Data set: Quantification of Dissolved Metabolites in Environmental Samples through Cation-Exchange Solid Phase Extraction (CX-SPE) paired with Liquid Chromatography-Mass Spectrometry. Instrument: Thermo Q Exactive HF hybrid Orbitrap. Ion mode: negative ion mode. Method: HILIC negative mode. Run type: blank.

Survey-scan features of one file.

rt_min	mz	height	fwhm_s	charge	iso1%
9.39	188.057	1.0e5	9	-	-
9.39	98.035	1.0e5	13	-	-
9.39	154.062	1.0e5	11	-	-
9.39	112.040	1.0e5	9	-	-
9.39	176.083	1.0e5	8	-	-
9.39	227.105	1.0e5	9	-	-
9.39	229.085	9.8e4	5	-	-
9.39	217.073	9.8e4	12	-	-
9.39	241.085	9.6e4	6	-	-
9.39	146.046	9.6e4	9	-	-
9.39	188.094	9.6e4	11	-	-
9.39	93.019	9.4e4	4	-	-
9.39	215.093	9.4e4	20	-	-
9.39	256.070	9.3e4	4	-	-
9.39	141.066	9.0e4	10	-	-
9.39	180.078	8.3e4	8	-	-
9.39	158.035	8.2e4	10	-	-
9.39	142.040	8.2e4	5	-	-
9.39	176.057	8.1e4	9	-	-
9.39	253.121	8.0e4	9	-	-
9.39	201.089	7.9e4	10	-	-
9.39	197.083	7.9e4	7	-	-
9.39	87.019	7.7e4	8	-	-
9.39	240.101	7.4e4	7	-	-
9.39	242.105	7.4e4	9	-	-
9.39	112.014	7.3e4	9	-	-
9.39	203.057	7.3e4	11	-	-
9.39	139.014	6.5e4	18	-	-
9.39	101.035	6.1e4	14	-	-
9.39	78.918	6.1e4	7	-	-
9.39	115.050	6.0e4	8	-	-
9.39	188.083	5.8e4	9	-	-
9.39	172.051	5.7e4	14	-	-
9.39	222.078	5.7e4	6	-	-
9.39	112.003	5.6e4	6	-	-
9.39	164.057	5.5e4	12	-	-
9.39	189.041	5.3e4	7	-	-
9.39	257.116	5.1e4	10	-	-
9.39	125.071	5.1e4	21	-	-
9.39	253.086	4.9e4	6	-	-
9.39	123.067	4.6e4	23	-	-
9.39	231.089	4.6e4	11	-	-
9.41	346.873	1.3e5	9	-	-
9.41	224.094	1.0e5	8	-	-
9.41	117.045	5.9e4	15	-	-
9.41	80.916	5.4e4	10	-	-
9.41	207.089	5.4e4	11	-	-
9.41	254.104	5.3e4	12	-	-
9.42	125.899	9.7e4	177	-	-
9.46	136.051	3.6e5	7	-	-
9.46	122.035	2.8e5	7	-	-
9.46	132.867	1.6e5	29	-	-
9.46	114.935	1.5e5	11	-	-
9.46	167.053	1.3e5	17	-	-
9.46	92.050	1.2e5	39	-	-
9.46	162.078	9.5e4	13	-	-
9.46	93.019	6.6e4	7	-	-
9.46	196.991	6.4e4	10	-	-
9.46	122.071	6.0e4	12	-	-
9.46	61.027	5.6e4	9	-	-
9.46	136.862	4.7e4	7	-	-
9.47	246.058	3.3e5	12	1	11
9.47	93.044	1.4e5	18	-	-
9.47	224.013	1.1e5	12	-	-
9.47	134.864	8.6e4	29	-	-
9.47	230.050	6.0e4	19	-	-
9.47	215.056	5.6e4	32	-	-
9.47	74.961	5.3e4	11	-	-
9.47	124.007	5.1e4	12	-	-
9.49	286.913	3.0e5	15	-	-
9.49	210.932	2.8e5	19	-	-
9.49	177.981	2.7e5	10	-	-
9.49	135.029	1.4e5	21	-	-
9.49	134.894	1.0e5	11	-	-
9.49	169.834	7.7e4	7	-	-
9.49	98.966	7.6e4	9	-	-
9.49	149.060	7.2e4	13	-	-
9.49	115.003	6.6e4	62	-	-
9.49	92.927	5.4e4	7	-	-
9.49	226.010	4.9e4	11	-	-
9.49	94.924	4.7e4	6	-	-
9.50	288.910	1.1e5	12	-	-
9.50	209.934	8.4e4	9	-	-
9.50	149.986	5.0e4	11	-	-
9.52	241.011	3.6e5	12	-	-
9.52	197.020	1.7e5	11	-	-
9.52	293.014	1.2e5	12	-	-
9.52	257.940	5.6e4	40	-	-
9.52	268.902	4.7e4	28	-	-
9.53	193.050	9.8e4	16	-	-
9.53	146.002	7.0e4	10	-	-
9.53	61.027	6.7e4	10	-	-
9.55	132.029	2.6e5	11	-	-
9.55	114.935	1.4e5	8	-	-
9.56	167.053	1.4e5	27	-	-
9.58	143.034	2.3e5	22	-	-
9.60	284.942	2.9e5	9	-	-
9.60	121.029	2.7e5	33	-	-
9.60	362.920	1.2e5	8	-	-
9.60	81.964	6.6e4	7	-	-
